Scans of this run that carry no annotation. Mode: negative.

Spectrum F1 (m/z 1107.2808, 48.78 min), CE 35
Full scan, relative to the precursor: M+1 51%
# Product m/z | Rel. Int.
645.0026 | 8
837.4766 | 17
877.0266 | 21
893.2070 | 15
931.6638 | 13
1068.1388 | 18
1086.8413 | 100
1087.4578 | 7

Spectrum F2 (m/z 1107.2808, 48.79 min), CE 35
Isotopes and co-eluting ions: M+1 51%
# Product m/z | Rel. Int.
545.3108 | 38
587.4475 | 70
593.2188 | 10
674.5341 | 35
866.4945 | 36
883.1915 | 29
913.9591 | 24
984.6483 | 46
1063.3274 | 100
1064.5902 | 12
1076.4199 | 15
1087.7917 | 15

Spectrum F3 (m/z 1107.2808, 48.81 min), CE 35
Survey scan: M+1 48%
# Product m/z | Rel. Int.
675.3054 | 4
753.4025 | 3
840.4061 | 5
931.7124 | 12
1019.8091 | 10
1067.0593 | 9
1067.9689 | 13
1087.0576 | 100
1089.7046 | 7

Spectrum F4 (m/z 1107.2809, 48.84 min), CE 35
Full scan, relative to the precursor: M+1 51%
# Product m/z | Rel. Int.
475.0603 | 8
517.7312 | 13
894.0425 | 20
895.1226 | 81
913.3827 | 19
931.7598 | 21
1019.4519 | 32
1060.7432 | 9
1068.1631 | 22
1086.9604 | 100

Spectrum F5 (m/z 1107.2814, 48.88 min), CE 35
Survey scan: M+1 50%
# Product m/z | Rel. Int.
644.1464 | 5
649.4527 | 8
743.9621 | 8
894.7489 | 9
912.1073 | 17
938.4979 | 14
987.7888 | 7
1003.4124 | 22
1066.9495 | 20
1077.7290 | 26
1087.1116 | 100
1087.9987 | 31

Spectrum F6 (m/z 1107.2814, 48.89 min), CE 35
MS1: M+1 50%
# Product m/z | Rel. Int.
632.5797 | 15
783.5355 | 49
893.8369 | 100
940.6794 | 37
1045.9441 | 25
1063.6854 | 10
1088.1658 | 25
1089.3311 | 10

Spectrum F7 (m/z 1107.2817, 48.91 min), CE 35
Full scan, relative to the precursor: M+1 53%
# Product m/z | Rel. Int.
425.3959 | 10
520.0637 | 8
678.4241 | 22
913.3937 | 8
1062.3894 | 28
1082.9502 | 5
1087.1306 | 100
1088.1106 | 23
1089.4182 | 33
1098.1382 | 11

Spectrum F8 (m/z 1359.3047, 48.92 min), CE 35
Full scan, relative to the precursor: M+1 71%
# Product m/z | Rel. Int.
1088.2999 | 100

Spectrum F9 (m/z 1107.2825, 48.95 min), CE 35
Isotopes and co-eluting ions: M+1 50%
# Product m/z | Rel. Int.
622.3657 | 35
626.0999 | 32
644.2617 | 7
714.6848 | 48
715.5889 | 54
720.0570 | 19
744.0092 | 48
960.6571 | 21
1031.6392 | 33
1062.4509 | 60
1087.1187 | 100
1088.0221 | 75
1089.3177 | 20

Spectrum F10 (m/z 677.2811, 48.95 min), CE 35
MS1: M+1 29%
# Product m/z | Rel. Int.
520.3115 | 8
585.2992 | 17
601.3260 | 3
617.3362 | 61
627.3099 | 16
645.3100 | 100
659.2983 | 27

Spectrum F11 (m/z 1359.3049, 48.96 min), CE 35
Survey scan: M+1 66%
# Product m/z | Rel. Int.
1340.2054 | 100

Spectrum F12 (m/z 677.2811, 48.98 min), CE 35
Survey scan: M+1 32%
# Product m/z | Rel. Int.
520.2728 | 9
541.4230 | 3
583.4632 | 2
585.3743 | 18
601.4377 | 2
617.3708 | 66
627.3854 | 16
645.3392 | 100
659.2812 | 24

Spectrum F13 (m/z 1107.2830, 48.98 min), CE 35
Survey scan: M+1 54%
# Product m/z | Rel. Int.
417.2755 | 35
459.4115 | 24
583.5607 | 26
646.4343 | 43
655.5422 | 25
942.0571 | 40
943.4116 | 18
1062.5695 | 92
1085.1428 | 100
1087.0405 | 76
1088.2485 | 23
1089.3767 | 58

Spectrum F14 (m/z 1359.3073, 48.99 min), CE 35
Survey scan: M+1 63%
# Product m/z | Rel. Int.
1258.8501 | 100

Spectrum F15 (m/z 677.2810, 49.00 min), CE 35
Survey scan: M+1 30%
# Product m/z | Rel. Int.
520.3514 | 7
541.4337 | 4
585.3124 | 17
601.5047 | 2
617.2908 | 72
627.3884 | 12
645.3943 | 100
659.3915 | 21

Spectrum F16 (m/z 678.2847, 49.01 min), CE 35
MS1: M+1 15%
# Product m/z | Rel. Int.
520.3106 | 9
521.2990 | 6
542.4791 | 2
584.6974 | 2
585.3503 | 17
586.3314 | 15
602.3654 | 2
617.3277 | 92
618.3608 | 72
627.2924 | 12
628.3448 | 16
645.3521 | 100
646.4206 | 94
659.2892 | 28
660.2974 | 25

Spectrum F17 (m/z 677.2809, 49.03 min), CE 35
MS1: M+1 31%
# Product m/z | Rel. Int.
520.2853 | 7
541.4212 | 3
585.3754 | 21
601.4211 | 3
617.3699 | 67
627.4135 | 13
645.3395 | 100
659.3112 | 21

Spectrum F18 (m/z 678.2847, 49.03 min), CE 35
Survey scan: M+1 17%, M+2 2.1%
# Product m/z | Rel. Int.
520.3217 | 7
521.3821 | 7
542.4338 | 3
584.6896 | 4
585.4130 | 11
586.4067 | 16
617.3512 | 58
618.3246 | 69
627.3373 | 7
628.4119 | 15
645.3525 | 70
646.3530 | 100
659.2997 | 16
660.3561 | 25

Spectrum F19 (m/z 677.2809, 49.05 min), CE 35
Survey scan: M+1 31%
# Product m/z | Rel. Int.
520.3199 | 8
541.3433 | 2
585.3093 | 17
601.4023 | 2
617.4028 | 70
627.3967 | 15
645.3256 | 100
659.3486 | 27

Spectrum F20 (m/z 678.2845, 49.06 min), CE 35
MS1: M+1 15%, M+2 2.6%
# Product m/z | Rel. Int.
520.2466 | 6
521.3503 | 5
542.4372 | 2
585.4116 | 13
586.3099 | 14
602.4506 | 2
617.3397 | 65
618.3007 | 66
627.3235 | 12
628.4356 | 12
645.4023 | 90
646.3682 | 100
659.3375 | 21
660.3853 | 24

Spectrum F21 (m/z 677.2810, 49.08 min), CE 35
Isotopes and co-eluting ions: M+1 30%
# Product m/z | Rel. Int.
520.2964 | 8
541.3350 | 3
585.2956 | 16
601.3992 | 2
617.3274 | 71
627.2918 | 13
645.3464 | 100
659.2856 | 24

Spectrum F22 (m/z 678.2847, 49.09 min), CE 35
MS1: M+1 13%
# Product m/z | Rel. Int.
520.2969 | 7
521.3128 | 8
542.3557 | 3
584.8143 | 6
585.4247 | 11
586.3478 | 21
602.4453 | 3
617.3229 | 77
618.3217 | 77
627.3602 | 11
628.3929 | 13
645.3447 | 89
646.3378 | 100
659.2828 | 22
660.4155 | 27

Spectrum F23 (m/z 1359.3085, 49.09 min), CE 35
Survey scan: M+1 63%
# Product m/z | Rel. Int.
1056.7952 | 100

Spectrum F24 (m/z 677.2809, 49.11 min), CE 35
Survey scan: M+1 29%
# Product m/z | Rel. Int.
520.3267 | 7
541.3909 | 3
585.3032 | 17
601.3752 | 3
617.3283 | 67
627.3625 | 15
645.4116 | 100
659.3309 | 22

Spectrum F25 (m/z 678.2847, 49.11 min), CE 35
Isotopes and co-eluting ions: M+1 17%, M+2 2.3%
# Product m/z | Rel. Int.
520.2797 | 9
521.3599 | 4
541.4955 | 2
584.5522 | 2
585.3239 | 14
586.3986 | 15
601.2548 | 3
602.3984 | 3
617.3325 | 91
618.3858 | 54
627.3014 | 12
628.3366 | 10
645.3558 | 100
646.3915 | 80
659.2541 | 28
660.3500 | 20

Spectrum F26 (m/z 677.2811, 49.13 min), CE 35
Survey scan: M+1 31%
# Product m/z | Rel. Int.
520.3506 | 6
585.3441 | 18
601.4594 | 3
617.3799 | 75
627.3672 | 14
645.3353 | 100
659.2716 | 27

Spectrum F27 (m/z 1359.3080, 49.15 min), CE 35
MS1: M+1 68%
# Product m/z | Rel. Int.
635.2856 | 83
881.3020 | 100

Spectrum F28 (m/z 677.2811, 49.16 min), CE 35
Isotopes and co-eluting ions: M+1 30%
# Product m/z | Rel. Int.
520.3596 | 7
585.2805 | 19
601.3227 | 3
617.3098 | 73
627.3000 | 15
644.8616 | 7
645.4695 | 100
659.2961 | 26

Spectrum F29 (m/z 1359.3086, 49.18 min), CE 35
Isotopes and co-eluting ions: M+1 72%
# Product m/z | Rel. Int.
473.0184 | 7
575.0005 | 18
593.2043 | 13
635.2932 | 100
679.0798 | 20
1035.4025 | 14
1198.4012 | 9
1261.5684 | 10
1270.9312 | 3
1314.1464 | 2
1315.0645 | 18
1341.3984 | 9

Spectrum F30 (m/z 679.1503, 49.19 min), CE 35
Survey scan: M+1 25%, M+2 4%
# Product m/z | Rel. Int.
586.3713 | 4
618.2902 | 19
619.3209 | 4
628.2932 | 3
635.2124 | 100
646.2767 | 28
647.3790 | 7
660.2847 | 7

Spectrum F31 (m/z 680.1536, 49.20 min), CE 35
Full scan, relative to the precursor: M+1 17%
# Product m/z | Rel. Int.
522.3448 | 3
587.2966 | 7
618.6789 | 7
619.3603 | 34
620.2806 | 5
629.4063 | 5
635.2604 | 12
636.2850 | 100
647.2734 | 48
648.4431 | 8
661.3141 | 13
662.5561 | 2

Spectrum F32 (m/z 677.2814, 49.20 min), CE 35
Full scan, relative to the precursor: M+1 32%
# Product m/z | Rel. Int.
520.3720 | 7
541.3658 | 3
585.3330 | 17
601.3410 | 3
617.2766 | 67
627.3058 | 14
644.4118 | 3
645.3447 | 100
659.3156 | 21

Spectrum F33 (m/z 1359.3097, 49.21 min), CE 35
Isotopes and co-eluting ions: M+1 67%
# Product m/z | Rel. Int.
635.2537 | 100

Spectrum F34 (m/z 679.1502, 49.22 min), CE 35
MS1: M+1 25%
# Product m/z | Rel. Int.
586.3206 | 2
618.3083 | 15
619.4172 | 2
628.3239 | 2
635.2408 | 100
646.2906 | 21
647.3268 | 5
660.3718 | 5

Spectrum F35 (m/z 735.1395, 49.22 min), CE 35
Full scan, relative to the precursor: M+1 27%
# Product m/z | Rel. Int.
647.1854 | 100
690.8033 | 2

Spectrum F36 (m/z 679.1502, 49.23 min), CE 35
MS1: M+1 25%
# Product m/z | Rel. Int.
522.0049 | 2
587.3297 | 8
618.4258 | 10
619.3775 | 29
620.3053 | 10
629.3832 | 7
635.2426 | 12
636.2548 | 100
647.2745 | 46
648.4477 | 13
661.3779 | 11

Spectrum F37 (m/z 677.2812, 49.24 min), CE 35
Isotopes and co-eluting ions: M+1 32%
# Product m/z | Rel. Int.
520.2908 | 7
541.3262 | 2
585.3030 | 17
600.2983 | 2
601.3043 | 3
617.3029 | 67
627.3446 | 11
645.2914 | 100
659.2858 | 20

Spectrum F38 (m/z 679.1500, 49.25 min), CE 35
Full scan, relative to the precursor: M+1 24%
# Product m/z | Rel. Int.
618.3629 | 9
635.2276 | 100
646.3605 | 15
647.3983 | 2
660.3370 | 5

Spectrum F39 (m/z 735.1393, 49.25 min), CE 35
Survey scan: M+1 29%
# Product m/z | Rel. Int.
647.1972 | 100
690.9879 | 2

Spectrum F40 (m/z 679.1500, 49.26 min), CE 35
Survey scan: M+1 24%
# Product m/z | Rel. Int.
587.3861 | 6
618.4341 | 8
619.3627 | 42
620.3398 | 8
629.0468 | 4
630.2561 | 5
636.1123 | 100
647.2664 | 52
648.3953 | 14
661.3845 | 19
662.4885 | 5

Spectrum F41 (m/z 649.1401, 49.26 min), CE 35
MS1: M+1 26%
# Product m/z | Rel. Int.
472.7686 | 3
473.4102 | 7
586.7831 | 6
587.5632 | 7
588.2726 | 43
589.3536 | 100
605.5733 | 4
606.2877 | 21
607.2773 | 45
613.4806 | 2
630.4125 | 9
631.4368 | 10

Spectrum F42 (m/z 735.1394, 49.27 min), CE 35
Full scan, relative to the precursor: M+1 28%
# Product m/z | Rel. Int.
647.1984 | 100
690.8405 | 2

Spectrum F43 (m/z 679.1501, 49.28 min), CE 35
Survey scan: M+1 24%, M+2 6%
# Product m/z | Rel. Int.
586.3015 | 2
618.3149 | 8
635.2310 | 100
646.2879 | 13
647.3074 | 3
660.2536 | 3

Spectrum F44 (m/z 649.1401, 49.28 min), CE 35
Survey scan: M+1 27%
# Product m/z | Rel. Int.
472.2821 | 4
473.3953 | 4
587.1790 | 14
588.2454 | 78
589.2657 | 100
605.2446 | 6
606.1938 | 32
607.2403 | 53
630.5591 | 6
631.4323 | 12

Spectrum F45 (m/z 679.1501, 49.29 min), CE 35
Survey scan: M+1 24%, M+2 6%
# Product m/z | Rel. Int.
503.5856 | 4
522.2480 | 13
585.4440 | 6
587.2493 | 16
599.5248 | 3
617.4156 | 4
618.3295 | 18
619.3641 | 49
620.3269 | 15
629.3256 | 11
630.2925 | 7
635.2749 | 12
636.2817 | 100
646.8098 | 32
647.4530 | 89
648.5292 | 16
661.4376 | 28
662.5385 | 11

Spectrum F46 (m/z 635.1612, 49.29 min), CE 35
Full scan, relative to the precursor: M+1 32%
# Product m/z | Rel. Int.
284.0504 | 18
299.1326 | 100
341.1629 | 6
441.2047 | 3
473.1907 | 9
491.3477 | 8
533.3141 | 4
575.2131 | 57
593.2122 | 39

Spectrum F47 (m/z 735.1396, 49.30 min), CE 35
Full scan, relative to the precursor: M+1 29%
# Product m/z | Rel. Int.
647.2050 | 100
690.8505 | 2

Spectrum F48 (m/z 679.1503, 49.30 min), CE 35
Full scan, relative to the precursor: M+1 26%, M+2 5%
# Product m/z | Rel. Int.
618.4344 | 8
635.2267 | 100
646.3061 | 9
647.4108 | 3
660.3361 | 2

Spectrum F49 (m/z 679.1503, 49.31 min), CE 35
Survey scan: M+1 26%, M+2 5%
# Product m/z | Rel. Int.
586.2615 | 3
587.4584 | 3
618.2187 | 3
619.4511 | 17
620.3180 | 10
636.2377 | 100
645.1490 | 2
647.4279 | 31
648.2762 | 15
661.3760 | 10
662.2883 | 5

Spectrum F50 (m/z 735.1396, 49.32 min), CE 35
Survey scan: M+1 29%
# Product m/z | Rel. Int.
647.1758 | 100
690.9532 | 2

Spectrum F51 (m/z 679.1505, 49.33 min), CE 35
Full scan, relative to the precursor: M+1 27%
# Product m/z | Rel. Int.
618.3550 | 8
635.2183 | 100
646.3756 | 9
647.4305 | 2
660.2265 | 3

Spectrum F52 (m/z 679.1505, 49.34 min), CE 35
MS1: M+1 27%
# Product m/z | Rel. Int.
407.4837 | 3
504.3474 | 3
523.2869 | 3
586.4882 | 3
587.5018 | 10
603.6216 | 3
618.3389 | 5
619.4090 | 57
620.4628 | 15
628.9680 | 4
631.5590 | 6
635.1973 | 11
636.3306 | 100
646.8611 | 14
647.4752 | 55
648.3952 | 16
661.4346 | 48
662.4672 | 16

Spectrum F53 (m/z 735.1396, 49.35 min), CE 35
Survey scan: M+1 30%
# Product m/z | Rel. Int.
647.1943 | 100

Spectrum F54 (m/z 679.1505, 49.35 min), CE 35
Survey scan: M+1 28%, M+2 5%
# Product m/z | Rel. Int.
617.6957 | 2
618.3786 | 5
635.2261 | 100
646.3417 | 11
660.3720 | 3

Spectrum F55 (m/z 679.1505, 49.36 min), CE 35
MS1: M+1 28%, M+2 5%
# Product m/z | Rel. Int.
323.2397 | 4
341.3035 | 6
354.9683 | 3
491.3700 | 7
590.5841 | 2
604.4305 | 5
619.2584 | 46
620.3748 | 17
629.2462 | 4
635.1831 | 3
636.3157 | 100
645.1158 | 3
646.8208 | 11
647.5330 | 25
648.6318 | 15
650.2470 | 7
661.3239 | 34
662.3531 | 5

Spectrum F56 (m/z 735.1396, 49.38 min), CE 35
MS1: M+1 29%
# Product m/z | Rel. Int.
647.2120 | 100

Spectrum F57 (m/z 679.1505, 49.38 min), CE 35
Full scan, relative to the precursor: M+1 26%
# Product m/z | Rel. Int.
618.3398 | 4
635.2375 | 100
646.2911 | 8

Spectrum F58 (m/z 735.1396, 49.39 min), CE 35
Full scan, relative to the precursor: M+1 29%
# Product m/z | Rel. Int.
593.4692 | 2
647.2440 | 10
649.1528 | 100
693.1292 | 3

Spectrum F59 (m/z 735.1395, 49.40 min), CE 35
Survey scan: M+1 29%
# Product m/z | Rel. Int.
647.1977 | 100
690.6557 | 2

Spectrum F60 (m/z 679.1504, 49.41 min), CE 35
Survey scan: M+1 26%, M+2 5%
# Product m/z | Rel. Int.
618.3879 | 5
635.2046 | 100
646.3332 | 7

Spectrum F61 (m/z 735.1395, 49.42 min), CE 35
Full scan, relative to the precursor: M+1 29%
# Product m/z | Rel. Int.
647.2277 | 9
648.4514 | 14
649.2269 | 100
692.2151 | 2
693.1927 | 2

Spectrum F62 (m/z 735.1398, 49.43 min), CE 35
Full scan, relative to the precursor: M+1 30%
# Product m/z | Rel. Int.
647.1611 | 100

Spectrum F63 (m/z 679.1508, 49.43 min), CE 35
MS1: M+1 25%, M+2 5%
# Product m/z | Rel. Int.
618.3700 | 5
635.2591 | 100
646.3842 | 7

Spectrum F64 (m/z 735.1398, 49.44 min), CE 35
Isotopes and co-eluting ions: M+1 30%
# Product m/z | Rel. Int.
561.6873 | 2
593.4457 | 2
635.4463 | 2
647.2330 | 11
648.2210 | 11
649.2265 | 100
692.9307 | 5
719.3745 | 2

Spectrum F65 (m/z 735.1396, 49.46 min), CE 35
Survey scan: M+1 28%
# Product m/z | Rel. Int.
647.1948 | 100
690.8380 | 2

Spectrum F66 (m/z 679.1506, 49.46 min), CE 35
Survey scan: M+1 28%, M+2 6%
# Product m/z | Rel. Int.
618.3244 | 5
635.2244 | 100
646.3278 | 6
660.2780 | 2

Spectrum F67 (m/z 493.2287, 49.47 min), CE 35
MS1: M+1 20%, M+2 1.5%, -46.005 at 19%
# Product m/z | Rel. Int.
447.2585 | 100

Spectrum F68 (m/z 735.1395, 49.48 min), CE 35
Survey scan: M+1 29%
# Product m/z | Rel. Int.
647.1862 | 100
690.6583 | 3

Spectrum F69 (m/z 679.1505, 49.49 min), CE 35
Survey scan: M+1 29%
# Product m/z | Rel. Int.
618.4184 | 3
635.2073 | 100
646.2487 | 5

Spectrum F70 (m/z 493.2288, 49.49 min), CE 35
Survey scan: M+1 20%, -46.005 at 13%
# Product m/z | Rel. Int.
447.2823 | 100

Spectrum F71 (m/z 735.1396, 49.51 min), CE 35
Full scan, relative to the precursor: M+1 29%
# Product m/z | Rel. Int.
647.2036 | 100

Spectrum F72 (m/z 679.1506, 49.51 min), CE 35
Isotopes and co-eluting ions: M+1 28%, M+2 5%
# Product m/z | Rel. Int.
618.3396 | 3
635.2314 | 100
646.3243 | 4

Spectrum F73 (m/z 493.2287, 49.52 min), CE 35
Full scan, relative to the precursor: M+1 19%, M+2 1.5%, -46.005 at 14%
# Product m/z | Rel. Int.
447.2707 | 100

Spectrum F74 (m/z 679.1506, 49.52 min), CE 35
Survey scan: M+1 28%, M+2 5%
# Product m/z | Rel. Int.
503.4945 | 3
619.2475 | 11
636.1044 | 100
647.4232 | 14
648.1368 | 5
658.1010 | 3
661.5997 | 3
662.5283 | 3

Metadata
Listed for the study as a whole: Petroselinum crispum, blank sample
Mass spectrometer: LTQ-FT (Thermo Fisher Scientific)
Run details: tissue: shoot; organism: Petroselinum crispum; treatment: cultivation shelf grown
Project: LC-MS analysis of parsley
